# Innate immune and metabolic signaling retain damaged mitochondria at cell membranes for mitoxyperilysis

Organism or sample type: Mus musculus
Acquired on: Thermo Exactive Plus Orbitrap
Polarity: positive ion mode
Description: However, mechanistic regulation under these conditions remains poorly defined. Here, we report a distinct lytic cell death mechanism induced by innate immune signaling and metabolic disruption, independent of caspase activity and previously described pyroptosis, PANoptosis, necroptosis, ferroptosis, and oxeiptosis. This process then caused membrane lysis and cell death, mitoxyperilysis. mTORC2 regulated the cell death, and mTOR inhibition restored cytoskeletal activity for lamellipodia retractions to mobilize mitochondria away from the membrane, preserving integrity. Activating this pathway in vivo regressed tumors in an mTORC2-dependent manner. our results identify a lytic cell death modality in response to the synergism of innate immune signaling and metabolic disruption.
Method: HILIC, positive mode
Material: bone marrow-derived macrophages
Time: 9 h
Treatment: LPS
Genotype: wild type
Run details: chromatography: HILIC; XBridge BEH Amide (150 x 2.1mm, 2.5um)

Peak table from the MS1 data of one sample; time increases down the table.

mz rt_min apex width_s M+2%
238.154 6.94 6.0e5 96 -
112.063 6.94 5.5e5 14 -
140.058 6.94 5.4e5 20 -
166.109 6.94 4.8e5 22 -
66.034 6.94 3.3e5 38 -
237.221 6.94 2.9e5 76 -
282.180 6.94 2.8e5 78 -
93.045 6.94 2.5e5 20 -
371.314 6.94 2.3e5 69 -
123.043 6.94 2.2e5 65 -
259.205 6.94 2.1e5 132 -
82.033 6.94 2.0e5 69 -
108.055 6.94 2.0e5 47 -
176.105 6.98 2.8e6 11 -
161.082 6.98 2.4e6 56 -
137.095 6.98 2.1e6 99 -
125.084 6.98 2.0e6 52 -
136.087 6.98 1.8e6 123 -
269.247 6.98 1.5e6 92 -
120.056 6.98 1.1e6 92 -
121.063 6.98 8.6e5 83 -
137.082 6.98 8.0e5 92 -
265.252 6.98 5.5e5 56 -
295.262 6.98 4.6e5 49 -
299.293 6.98 4.1e5 49 -
134.071 6.98 4.1e5 11 -
119.085 6.98 4.0e5 103 -
326.268 6.98 2.9e5 76 -
75.055 6.98 2.8e5 137 -
243.135 6.98 2.6e5 83 -
135.117 6.98 2.2e5 43 -
200.093 6.98 2.2e5 69 -
154.061 6.98 2.1e5 45 -
102.074 6.98 2.0e5 134 -
147.079 6.98 2.0e5 43 -
125.084 7.02 1.5e6 63 -
312.289 7.02 6.2e5 29 -
134.081 7.05 4.2e5 31 -
135.104 7.05 3.2e5 211 -
109.076 7.09 3.2e5 63 -
229.109 7.28 3.9e5 18 -
171.049 7.28 2.6e5 16 -
74.113 7.31 7.1e5 34 -
227.111 7.31 4.2e5 20 -
74.090 7.31 2.7e5 40 -
124.051 7.46 8.6e5 36 -
797.526 7.46 2.2e5 9 -
224.220 7.46 2.0e5 232 -
243.182 7.50 1.5e6 18 -
339.288 7.50 6.8e5 13 -
94.065 7.50 3.0e5 119 -
521.335 7.50 2.8e5 18 -
200.201 7.50 2.4e5 207 -
158.154 7.50 2.2e5 81 -
72.068 7.54 3.0e6 13 -
485.358 7.54 9.1e5 18 -
94.052 7.54 8.2e5 13 -
384.771 7.54 4.7e5 29 -
82.065 7.54 2.1e5 170 -
74.113 7.61 5.7e5 31 -
142.142 7.61 5.0e5 312 -
174.204 7.65 2.0e5 194 -
194.165 7.69 3.5e5 99 -
119.126 7.69 3.5e5 56 -
129.147 7.69 2.2e5 141 -
111.104 7.69 2.1e5 43 -
221.201 7.73 2.7e6 240 -
153.138 7.73 9.5e5 356 -
288.243 7.73 5.0e5 157 -
448.290 7.73 3.2e5 82 -
291.253 7.73 2.4e5 173 -
140.623 7.73 2.4e5 38 -
128.082 7.73 2.1e5 184 -
142.123 7.76 2.9e6 621 -
157.170 7.76 1.2e6 452 -
266.258 7.76 6.3e5 177 -
140.131 7.76 5.6e5 43 -
251.248 7.76 3.8e5 113 -
147.138 7.76 3.0e5 67 -
177.138 7.76 2.9e5 54 -
123.100 7.76 2.9e5 192 -
134.096 7.76 2.8e5 146 -
74.089 7.76 2.6e5 56 -
144.625 7.76 2.5e5 56 -
153.102 7.76 2.2e5 109 -
140.126 7.80 2.6e6 524 -
125.107 7.80 2.4e6 476 -
204.149 7.80 1.8e6 135 -
196.181 7.80 1.1e6 321 -
198.185 7.80 8.4e5 445 -
110.096 7.80 7.7e5 83 -
74.080 7.80 7.5e5 36 -
151.123 7.80 3.4e5 120 -
166.146 7.80 3.3e5 63 -
74.103 7.80 3.3e5 18 -
76.103 7.80 3.1e5 72 -
112.095 7.80 2.7e5 137 -
267.242 7.80 2.6e5 135 -
255.225 7.80 2.4e5 157 -
97.084 7.80 2.3e5 217 -
